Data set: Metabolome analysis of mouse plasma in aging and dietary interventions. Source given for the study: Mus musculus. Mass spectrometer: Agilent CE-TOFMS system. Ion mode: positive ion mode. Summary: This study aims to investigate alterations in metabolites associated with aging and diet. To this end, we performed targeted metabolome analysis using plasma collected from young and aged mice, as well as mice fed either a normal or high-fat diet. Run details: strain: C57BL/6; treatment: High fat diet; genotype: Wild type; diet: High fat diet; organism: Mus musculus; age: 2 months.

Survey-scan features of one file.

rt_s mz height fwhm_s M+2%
2136 64.019 2.8e3 3 -
2136 64.877 2.3e3 6 -
2137 267.235 2.4e3 8 -
2137 64.923 2.2e3 7 -
2137 65.986 9.3e3 4 -
2137 116.996 5.4e3 8 -
2137 67.693 2.2e3 8 -
2138 297.245 2.8e3 5 -
2139 66.644 4.8e3 6 -
2141 69.056 7.8e3 293 -
2144 67.257 2.8e3 3 -
2145 135.024 3.1e3 7 -
2145 68.998 6.1e3 95 -
2145 107.069 3.7e3 9 -
2146 93.049 3.3e3 21 -
2147 65.996 9.4e3 5 -
2147 97.172 5.6e3 33 -
2147 97.207 3.8e3 3 -
2147 83.149 3.1e3 79 -
2147 258.110 4.2e3 17 -
2147 64.770 2.2e3 5 -
2148 87.042 3.2e3 77 -
2149 67.181 3.7e3 9 -
2149 179.029 3.1e3 67 -
2151 153.031 6.8e3 17 -
2151 68.021 4.0e3 18 -
2151 93.053 2.8e3 5 -
2151 68.076 2.6e3 7 -
2151 64.020 2.8e3 9 -
2151 67.484 2.3e3 7 -
2152 297.239 3.0e3 4 -
2152 457.353 3.0e3 129 -
2153 165.063 6.1e3 13 -
2153 64.016 3.2e3 21 -
2153 203.066 2.7e3 9 -
2153 67.314 2.6e3 4 -
2154 67.342 2.5e3 9 -
2154 51.106 2.3e3 29 -
2155 66.380 6.3e3 9 -
2155 197.229 2.4e3 24 -
